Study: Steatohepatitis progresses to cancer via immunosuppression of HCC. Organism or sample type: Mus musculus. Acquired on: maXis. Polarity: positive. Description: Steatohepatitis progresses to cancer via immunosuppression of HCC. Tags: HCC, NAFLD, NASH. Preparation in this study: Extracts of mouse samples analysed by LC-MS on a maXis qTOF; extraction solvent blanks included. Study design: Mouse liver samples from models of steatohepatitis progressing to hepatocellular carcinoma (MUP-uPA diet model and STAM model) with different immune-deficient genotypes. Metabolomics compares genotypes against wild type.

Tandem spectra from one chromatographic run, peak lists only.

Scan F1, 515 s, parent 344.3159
95.081   111
109.103   97
123.116   128
167.087   116
185.181   88
245.737   91
266.282   415
267.289   139
274.025   102
283.263   219
284.292   114
308.293   151
321.256   116
326.305   1000
327.310   622
342.177   105
342.231   142
344.321   690

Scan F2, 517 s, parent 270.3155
136.089   29
194.087   51
195.090   63
198.119   33
201.091   36
202.099   55
207.212   30
209.104   48
213.095   44
216.116   35
221.061   29
223.122   48
235.074   34
239.063   38
239.118   157
246.126   30
248.170   44
270.313   1000

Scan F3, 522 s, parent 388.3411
76.025   112
163.076   129
201.161   108
225.961   118
280.300   125
282.335   153
292.299   589
310.310   822
311.308   313
328.326   272
352.319   202
353.325   226
369.273   132
370.329   1000
371.333   624
372.262   118
386.294   136
388.338   711

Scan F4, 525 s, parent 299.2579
97.101   158
107.085   230
111.113   182
114.027   127
123.118   199
141.129   134
147.116   217
183.144   110
203.120   120
231.162   113
243.046   110
253.259   247
264.241   155
276.159   117
281.243   203
286.687   137
297.240   217
299.256   1000

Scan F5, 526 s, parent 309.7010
97.991   86
147.114   49
185.135   48
230.148   72
239.157   399
248.164   149
249.165   69
257.166   66
266.170   129
286.688   142
289.193   120
292.267   58
295.691   113
298.193   1000
298.696   496
299.200   369
307.203   278
307.697   122

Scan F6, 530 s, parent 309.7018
93.072   145
152.028   121
172.100   124
174.136   113
239.155   541
248.159   162
266.168   211
286.686   225
288.699   147
289.201   133
295.688   251
296.187   185
298.193   1000
298.694   468
299.199   324
307.203   240
307.702   133
308.171   142

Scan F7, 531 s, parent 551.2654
253.135   18
330.679   18
421.205   21
423.252   37
435.214   51
436.222   26
436.267   18
451.251   35
463.216   25
495.269   28
496.278   18
507.240   21
508.252   25
523.274   128
524.274   36
536.226   27
537.229   22
551.264   1000

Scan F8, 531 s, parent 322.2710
121.105   92
137.058   61
186.223   144
199.146   147
200.138   61
215.057   61
218.148   76
258.155   73
259.161   76
261.223   71
262.199   76
280.158   76
291.134   66
292.690   104
309.755   73
317.960   78
320.313   66
322.270   1000

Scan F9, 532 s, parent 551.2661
184.073   66
328.145   59
408.228   55
419.181   32
436.200   36
436.232   40
450.240   45
451.242   50
463.213   76
494.234   38
495.273   88
507.240   80
523.269   209
524.276   53
537.241   43
548.305   34
549.466   42
551.265   1000

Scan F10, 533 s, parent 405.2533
123.046   121
133.103   112
135.118   106
143.086   105
159.117   97
188.099   241
203.118   363
211.145   102
293.227   168
311.235   227
312.245   100
333.163   131
349.193   501
350.191   223
373.202   131
403.233   217
403.287   635
405.253   1000

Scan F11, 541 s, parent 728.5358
149.012   38
197.121   34
206.126   48
243.143   119
263.237   30
319.194   34
337.204   131
374.258   1000
374.760   497
375.259   148
376.253   38
377.264   291
378.267   53
551.397   526
551.897   439
552.398   130
552.902   53
553.398   29

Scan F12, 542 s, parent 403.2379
173.082   26
174.090   73
176.108   33
187.100   38
188.106   163
202.123   90
213.114   50
216.139   61
228.140   132
333.159   27
345.158   27
347.174   53
359.178   30
373.192   168
387.208   35
388.214   65
401.264   82
403.239   1000

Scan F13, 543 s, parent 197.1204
81.069   249
83.088   123
93.067   81
97.104   92
100.992   73
109.098   143
118.997   78
119.087   73
123.116   182
131.003   415
133.114   118
138.135   92
149.011   1000
149.127   70
161.132   73
167.023   510
185.036   148
197.121   333

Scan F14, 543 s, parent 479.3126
98.984   31
119.091   29
121.070   41
149.137   30
177.020   31
189.163   34
308.330   120
327.196   46
353.136   37
416.235   30
422.234   35
439.357   165
440.349   30
461.299   36
462.340   40
477.260   65
477.333   86
479.311   1000

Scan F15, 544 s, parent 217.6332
83.084   111
95.087   174
107.087   161
109.103   172
118.999   95
124.125   50
125.054   63
131.000   389
147.084   65
149.012   760
167.021   482
175.148   52
197.048   111
197.121   855
199.112   50
206.126   1000
206.835   65
215.126   81

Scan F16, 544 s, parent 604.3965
135.111   22
198.053   139
199.055   25
206.128   35
216.062   1000
217.068   27
218.071   24
337.206   31
374.255   101
374.767   25
382.247   30
417.270   28
425.275   23
442.286   23
457.369   33
483.743   23
602.437   28
604.403   42

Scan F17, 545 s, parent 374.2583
109.102   36
112.029   23
131.001   81
149.013   105
149.135   27
167.023   55
197.120   61
206.124   32
223.050   23
263.238   87
319.194   64
337.204   313
337.275   36
338.206   59
355.215   41
355.279   25
356.222   25
374.258   1000

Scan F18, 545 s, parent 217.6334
79.051   52
81.070   185
82.072   71
95.087   96
100.993   40
112.989   61
121.100   63
123.121   72
131.001   474
137.096   36
148.984   36
149.013   499
151.007   67
167.022   323
191.180   63
197.121   1000
198.131   58
206.126   995

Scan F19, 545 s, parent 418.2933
83.047   62
83.085   75
130.998   71
137.059   142
147.044   95
149.013   86
210.159   64
213.108   86
215.172   86
287.179   64
293.173   78
296.182   172
323.273   68
335.173   84
337.206   80
337.264   73
399.332   89
418.293   1000

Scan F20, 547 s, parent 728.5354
131.002   66
197.120   74
206.126   48
243.144   54
319.194   84
337.205   248
338.208   61
355.216   26
374.258   1000
374.760   447
375.262   127
377.266   233
378.271   39
393.230   34
551.397   648
551.899   388
552.399   165
552.899   29

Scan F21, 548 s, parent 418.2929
95.087   98
107.086   89
147.046   216
149.009   92
151.020   104
177.128   95
190.144   98
205.110   133
211.085   92
241.161   121
296.181   269
335.165   109
338.212   127
356.913   109
374.242   109
374.757   107
416.277   136
418.296   1000

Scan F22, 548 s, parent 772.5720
131.003   92
319.194   178
337.204   134
337.279   115
374.259   659
374.756   366
375.260   104
418.293   1000
418.792   228
419.293   104
419.801   82
551.395   249
551.897   118
552.386   112
595.432   871
595.933   688
596.430   209
597.436   96

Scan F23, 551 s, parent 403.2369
173.087   93
174.093   146
188.107   239
202.121   246
213.115   80
214.116   155
228.141   286
313.271   106
316.150   97
345.153   89
347.181   119
373.196   177
380.267   84
380.772   93
387.214   128
388.213   133
401.264   425
403.236   1000

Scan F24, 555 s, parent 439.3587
109.099   209
133.104   291
151.075   216
191.151   183
191.176   255
203.176   446
221.193   212
245.194   183
249.236   173
296.186   166
337.209   1000
347.176   259
393.228   273
418.296   421
418.792   432
424.373   259
437.331   212
439.363   748

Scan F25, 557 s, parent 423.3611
109.101   96
111.081   81
121.101   80
133.100   94
135.118   94
147.116   94
161.132   125
175.148   89
177.161   104
187.152   77
201.165   129
203.178   129
204.182   88
215.179   103
231.217   91
269.226   78
421.297   89
423.360   1000

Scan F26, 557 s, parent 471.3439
166.021   16
173.019   26
190.082   30
201.163   19
223.022   18
234.125   18
321.277   41
328.231   23
337.205   17
344.185   68
345.181   18
358.209   27
408.329   18
409.274   23
437.719   18
469.264   26
469.325   52
471.345   1000

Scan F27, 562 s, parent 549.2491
104.107   51
184.074   172
337.198   41
374.751   30
405.214   40
405.349   43
406.213   33
420.224   43
421.236   53
433.198   66
448.221   39
449.230   44
475.196   33
493.267   72
521.253   127
522.258   35
547.315   35
549.249   1000

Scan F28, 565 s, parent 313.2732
85.103   65
121.098   136
124.092   136
127.108   69
129.091   67
137.128   65
143.142   69
149.130   58
257.242   60
265.253   58
274.178   53
275.205   62
279.237   78
297.294   58
311.192   58
311.256   97
311.298   58
313.276   1000

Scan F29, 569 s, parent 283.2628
83.084   203
97.102   180
107.088   189
123.119   152
135.120   281
141.094   161
195.211   175
214.096   161
219.213   571
221.085   157
222.122   230
229.122   152
237.224   300
241.118   207
252.127   571
253.153   152
264.122   401
283.261   1000

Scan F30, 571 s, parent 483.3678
97.064   44
115.040   45
156.065   38
157.083   46
191.106   56
204.081   52
206.120   38
331.198   57
350.880   46
373.217   45
387.279   45
424.257   38
444.351   46
480.307   60
480.337   39
481.287   156
481.365   752
483.365   1000

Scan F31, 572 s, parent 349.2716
75.046   30
112.028   38
123.080   17
149.010   17
179.144   60
201.109   21
220.112   20
229.139   19
240.246   19
261.221   16
305.341   27
313.200   20
313.278   22
319.925   16
322.271   23
333.216   17
347.254   79
349.271   1000

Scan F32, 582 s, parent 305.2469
97.093   74
106.043   84
108.091   74
121.107   96
131.086   156
135.116   153
149.135   84
151.148   101
163.109   82
163.148   74
171.110   72
176.111   70
176.150   82
199.144   120
207.134   77
263.195   67
270.217   74
305.249   1000

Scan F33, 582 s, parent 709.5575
105.856   29
231.144   39
339.222   34
349.267   52
350.270   96
353.264   1000
354.270   191
355.267   28
363.269   52
366.297   27
379.282   922
380.289   224
407.333   66
528.415   40
541.414   68
691.500   30
707.471   32
707.521   78

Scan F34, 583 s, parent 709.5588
244.132   33
268.080   36
312.183   27
313.279   27
349.268   122
350.274   160
351.280   43
353.267   1000
354.270   110
355.278   54
379.280   989
380.283   219
528.406   35
528.897   29
542.351   28
706.419   38
707.458   45
707.534   52

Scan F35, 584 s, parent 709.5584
179.975   33
250.168   36
268.080   45
313.270   44
314.274   35
349.273   137
350.272   124
353.216   59
353.265   1000
354.270   167
361.916   44
379.283   863
380.285   281
393.298   35
542.419   35
554.410   38
706.416   38
707.499   35

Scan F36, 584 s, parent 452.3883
85.022   331
109.100   293
121.103   237
123.118   256
133.103   180
137.058   368
149.134   290
187.152   192
191.178   496
203.177   244
215.183   218
217.197   229
229.195   177
389.335   410
393.350   316
411.360   1000
412.372   365
450.291   274

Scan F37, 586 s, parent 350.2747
93.072   150
99.082   65
116.073   105
139.152   96
151.106   77
177.163   74
179.138   85
193.087   85
243.211   65
274.156   74
275.232   65
296.096   82
313.237   85
331.167   79
334.306   77
348.256   71
348.284   150
350.275   1000

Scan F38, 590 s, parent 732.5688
244.150   27
339.220   44
376.273   256
376.776   104
377.276   31
379.282   1000
380.284   135
554.419   239
554.923   143
555.423   44

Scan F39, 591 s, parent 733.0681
339.219   33
376.274   182
376.775   75
377.277   35
379.282   1000
380.285   167
554.418   96
554.922   58
555.428   23

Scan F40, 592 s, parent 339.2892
83.085   115
93.069   58
135.118   104
151.144   72
154.993   58
163.020   56
189.010   136
190.167   62
191.001   71
220.219   85
260.136   62
287.112   63
293.261   123
305.247   67
310.220   72
337.166   139
337.234   58
339.287   1000

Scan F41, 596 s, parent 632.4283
137.055   52
173.022   37
198.055   84
216.062   1000
217.067   57
629.425   29
630.404   22
630.441   24
632.431   70

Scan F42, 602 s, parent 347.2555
85.098   17
97.099   17
99.120   21
135.114   14
151.099   20
163.075   13
178.117   16
189.095   24
229.111   17
259.206   19
267.076   17
313.090   15
326.715   15
328.325   21
329.179   23
337.178   19
345.239   189
347.252   1000

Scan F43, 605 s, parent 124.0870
123.092   130
124.040   425
124.086   1000

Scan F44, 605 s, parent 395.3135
81.068   20
84.081   16
90.054   16
170.993   19
202.150   23
205.123   22
241.159   17
278.137   17
286.064   24
337.201   17
338.150   17
338.212   22
338.290   18
369.190   20
383.278   25
393.250   55
393.306   19
395.313   1000

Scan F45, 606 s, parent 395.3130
99.078   31
162.108   48
180.983   35
185.137   41
194.017   33
265.133   34
277.088   33
305.211   60
323.219   53
338.218   45
355.217   38
357.179   34
369.202   34
382.775   35
383.277   48
393.232   44
393.427   34
395.315   1000

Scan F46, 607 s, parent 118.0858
115.525   68
118.087   1000

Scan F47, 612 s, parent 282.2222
81.068   61
101.062   80
107.088   85
115.999   72
134.094   317
152.000   66
169.163   66
193.155   69
197.114   66
203.027   88
214.214   96
220.939   77
221.077   63
249.249   63
269.006   77
274.809   102
279.903   85
282.224   1000

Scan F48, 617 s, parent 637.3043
147.118   45
239.047   20
321.240   22
337.023   142
337.231   87
338.239   22
393.086   117
394.091   34
525.179   91
526.187   42
581.243   381
582.251   116
634.489   30
635.485   1000
637.306   564

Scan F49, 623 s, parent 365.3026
108.045   36
118.963   48
131.001   30
137.133   62
150.028   35
171.007   29
180.128   48
185.010   24
253.193   30
278.237   36
284.238   29
285.089   26
305.281   32
307.262   47
363.233   78
363.286   1000
363.710   44
365.305   565

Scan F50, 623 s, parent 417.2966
121.099   28
122.096   18
137.061   65
177.092   39
180.149   16
191.102   21
276.164   18
285.228   23
291.162   21
320.336   18
338.220   20
371.265   21
371.454   17
385.663   16
399.288   132
400.329   40
401.335   19
417.297   1000

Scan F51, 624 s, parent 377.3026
83.085   35
123.086   73
151.110   40
174.137   35
179.144   299
180.153   57
193.169   46
204.154   60
213.110   34
233.194   34
274.183   33
291.181   48
303.216   38
307.761   39
361.192   38
375.209   57
375.311   80
377.305   1000

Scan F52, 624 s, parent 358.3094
81.069   95
90.052   95
105.068   306
110.101   99
163.149   133
170.099   116
199.146   129
247.184   102
249.258   105
251.138   126
267.265   282
285.280   95
315.301   116
341.300   599
342.315   282
356.280   146
356.355   126
358.308   1000

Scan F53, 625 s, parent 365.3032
99.113   62
121.080   47
147.117   123
149.025   99
165.098   51
174.013   51
215.142   44
243.130   59
264.198   39
279.236   88
281.093   35
308.158   39
337.213   49
345.229   66
347.216   45
347.258   35
363.289   476
365.300   1000

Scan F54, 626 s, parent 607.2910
184.074   82
339.223   33
357.227   33
447.220   61
460.245   27
461.235   35
519.237   51
533.252   121
534.247   38
535.266   105
535.300   39
536.271   42
537.277   27
604.381   34
604.459   52
605.406   51
605.471   65
607.291   1000

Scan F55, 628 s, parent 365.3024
84.041   54
123.113   59
129.148   67
159.889   56
193.124   61
285.206   69
318.219   58
321.212   106
324.288   56
339.219   109
339.806   76
340.226   54
349.282   54
349.311   95
357.229   91
363.234   83
363.288   1000
365.305   753

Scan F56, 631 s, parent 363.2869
145.096   119
157.186   183
167.035   173
170.995   129
182.993   104
262.258   109
269.287   144
273.196   114
339.163   134
339.237   188
340.180   178
357.226   267
359.282   173
361.179   139
361.278   337
361.302   223
361.727   163
363.291   1000

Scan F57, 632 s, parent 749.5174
83.083   33
184.068   34
284.159   52
337.242   43
383.121   34
387.261   47
387.467   45
390.301   34
435.273   219
581.416   35
636.865   34
698.488   34
735.511   50
746.592   44
747.358   49
747.472   44
747.534   43
749.518   1000

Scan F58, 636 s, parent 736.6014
378.291   123
378.790   69
379.290   25
381.298   1000
382.300   190
557.445   111
557.950   58
558.446   24

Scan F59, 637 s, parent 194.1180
89.060   79
107.067   93
135.043   617
136.046   65
152.078   72
152.988   72
194.120   1000

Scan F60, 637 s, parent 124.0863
97.074   55
124.086   1000

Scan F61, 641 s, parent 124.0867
83.060   74
124.086   1000

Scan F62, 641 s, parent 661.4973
137.110   45
232.061   48
291.202   46
306.323   45
337.234   243
365.269   45
479.226   45
481.854   44
495.265   80
523.424   51
607.382   60
658.455   49
658.496   60
659.422   82
659.475   161
659.532   69
659.846   51
661.497   1000

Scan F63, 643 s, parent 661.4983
175.151   47
286.118   74
304.170   48
307.119   45
337.234   291
338.234   92
347.246   61
374.242   51
520.468   44
551.321   72
627.505   60
647.407   47
657.914   70
658.416   62
658.474   116
658.529   122
659.489   209
661.499   1000

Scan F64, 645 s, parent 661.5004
189.167   24
321.195   18
337.234   780
338.240   238
339.198   20
339.233   37
347.255   208
348.260   29
365.266   31
439.204   28
491.284   26
495.270   30
504.730   21
524.497   20
658.484   64
659.439   20
659.490   81
661.503   1000

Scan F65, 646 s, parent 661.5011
337.236   736
338.238   164
347.256   202
348.262   52
349.269   17
658.477   34
659.487   24
661.499   1000

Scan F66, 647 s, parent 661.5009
337.234   581
338.239   109
339.246   17
347.254   161
348.259   15
439.199   21
658.463   28
659.467   26
661.500   1000

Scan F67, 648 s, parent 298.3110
84.081   46
139.147   46
182.085   71
207.093   65
208.882   95
222.111   54
225.121   49
244.120   76
250.124   52
256.262   1000
257.267   318
258.078   60
258.136   62
265.130   68
298.315   633

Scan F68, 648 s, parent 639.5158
97.100   192
104.109   125
123.116   196
151.147   125
201.127   129
261.220   170
279.234   1000
281.252   148
297.242   620
307.262   184
315.253   162
325.276   136
343.222   129
621.510   177
636.430   336
637.459   181
637.519   173
639.510   170

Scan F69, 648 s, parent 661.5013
186.078   9
216.065   17
279.235   8
337.235   394
338.238   54
339.241   12
347.255   96
348.262   35
448.295   8
524.513   21
658.475   22
659.485   44
661.501   1000

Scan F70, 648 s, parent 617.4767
81.032   95
83.089   110
109.062   116
175.108   113
189.088   92
215.076   86
237.752   83
280.074   92
305.127   92
311.169   101
317.205   119
319.229   388
321.232   217
322.240   131
440.312   113
614.441   269
615.461   569
617.470   1000

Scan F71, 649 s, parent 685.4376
227.176   72
263.142   47
281.247   79
289.119   53
339.295   47
355.271   123
371.111   51
387.250   81
403.315   48
409.256   54
410.159   51
490.326   57
531.440   50
550.383   48
682.544   79
683.435   53
683.479   132
685.440   1000

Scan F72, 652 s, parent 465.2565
168.076   62
177.093   58
202.127   117
216.140   121
229.133   51
261.206   47
263.123   86
376.206   52
409.193   60
416.236   63
417.241   56
417.271   50
431.259   90
431.306   51
432.266   85
463.373   60
463.393   79
465.257   1000

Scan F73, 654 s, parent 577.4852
81.068   255
91.002   168
109.099   179
121.100   186
123.116   131
126.021   113
134.059   113
135.118   266
163.156   113
172.069   128
201.119   128
216.139   117
261.217   179
380.313   135
407.300   128
575.331   146
575.370   124
577.484   1000

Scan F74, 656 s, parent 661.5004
81.029   29
186.124   48
193.049   32
216.046   37
230.059   35
248.106   30
337.233   212
338.240   36
347.262   38
348.256   32
363.250   59
522.491   136
524.503   146
525.505   35
607.383   66
608.388   29
659.485   121
661.500   1000
